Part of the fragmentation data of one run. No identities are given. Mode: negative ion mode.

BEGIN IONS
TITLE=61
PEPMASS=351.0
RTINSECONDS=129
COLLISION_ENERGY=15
176.9 100
260.8 65
162.9 48
118.9 43
188.9 38
267.8 36
239.9 34
228.9 31
228.9 29
233.8 29
244.8 29
196.8 25
208.9 25
297.0 22
178.9 21
194.9 21
138.9 20
206.9 18
END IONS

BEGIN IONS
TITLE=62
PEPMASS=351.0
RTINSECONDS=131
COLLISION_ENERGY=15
242.9 100
278.9 98
102.9 95
288.8 86
246.9 82
260.8 70
304.8 70
262.9 67
152.9 65
168.9 65
285.8 65
267.0 59
223.9 55
286.8 48
208.9 45
129.0 44
278.9 44
248.9 42
END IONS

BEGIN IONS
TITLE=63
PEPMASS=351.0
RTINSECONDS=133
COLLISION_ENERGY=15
177.9 100
147.9 68
157.0 62
140.9 61
210.8 54
266.9 52
242.8 51
204.9 50
236.4 49
274.8 46
201.8 42
102.9 37
219.0 37
306.8 37
334.8 37
240.9 36
218.9 35
304.8 35
END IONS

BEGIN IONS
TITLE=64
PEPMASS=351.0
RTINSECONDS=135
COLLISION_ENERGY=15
216.9 100
272.8 71
240.9 61
240.9 57
217.9 55
278.8 52
230.9 50
248.8 42
305.9 38
163.3 36
188.9 36
239.9 35
264.9 34
253.8 31
282.9 31
263.9 30
350.9 29
220.9 28
END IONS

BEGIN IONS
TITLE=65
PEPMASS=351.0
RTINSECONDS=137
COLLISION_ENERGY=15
332.8 100
168.0 69
222.8 62
174.9 47
122.9 36
146.9 34
145.6 32
204.9 27
242.9 26
197.9 25
194.9 23
146.9 22
174.9 22
290.8 22
305.8 22
178.9 21
216.8 21
242.8 20
END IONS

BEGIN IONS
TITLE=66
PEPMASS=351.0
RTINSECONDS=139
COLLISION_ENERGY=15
168.9 100
220.0 97
216.9 94
104.9 73
266.9 62
282.9 61
236.9 55
350.8 55
335.8 51
224.8 46
168.9 42
146.9 41
290.6 39
209.9 37
288.8 34
219.8 33
132.0 32
240.9 32
END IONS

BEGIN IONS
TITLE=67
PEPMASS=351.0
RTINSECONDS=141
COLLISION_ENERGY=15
163.9 100
105.0 87
254.9 84
276.8 76
279.0 70
216.8 69
262.8 67
307.2 67
206.8 66
188.8 64
216.9 60
157.0 59
159.0 59
263.9 56
233.3 53
278.9 51
100.9 47
284.9 47
END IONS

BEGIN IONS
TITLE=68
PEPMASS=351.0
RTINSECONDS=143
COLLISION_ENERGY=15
271.3 100
146.9 79
140.9 64
227.0 63
141.9 59
216.1 52
152.9 49
144.9 48
146.9 43
162.9 43
252.9 41
167.9 40
134.9 39
154.9 39
242.8 39
304.8 39
234.9 38
294.8 38
END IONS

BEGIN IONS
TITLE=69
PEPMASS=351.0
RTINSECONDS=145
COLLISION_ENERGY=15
152.9 100
322.9 93
216.9 82
181.8 76
175.9 75
272.1 73
290.8 67
175.0 64
292.6 58
202.9 55
146.9 53
252.8 51
261.8 49
333.2 49
210.1 47
306.8 45
142.6 44
198.9 44
END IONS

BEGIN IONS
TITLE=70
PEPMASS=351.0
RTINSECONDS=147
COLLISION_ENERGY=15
146.9 100
308.8 91
270.8 83
262.8 80
178.9 77
173.9 72
209.5 71
258.8 71
216.9 65
218.9 65
116.9 64
270.8 64
216.8 62
208.9 58
230.8 56
206.8 55
225.9 55
250.9 49
END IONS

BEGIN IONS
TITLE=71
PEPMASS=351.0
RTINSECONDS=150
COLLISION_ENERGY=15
180.9 100
152.9 73
350.8 69
240.9 57
180.7 56
229.9 56
146.9 50
240.9 47
270.8 38
193.4 37
263.9 35
334.7 35
307.8 32
190.9 31
218.9 31
223.9 29
258.9 25
351.1 25
END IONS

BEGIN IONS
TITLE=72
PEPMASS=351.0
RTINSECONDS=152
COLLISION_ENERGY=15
255.8 100
278.9 93
120.9 84
280.4 78
246.0 73
336.8 59
103.0 56
234.9 53
245.8 51
290.3 49
191.8 46
216.8 46
250.9 43
158.4 42
264.8 41
290.8 41
216.9 40
254.9 37
END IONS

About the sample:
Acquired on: Waters SYNAPT G2-S
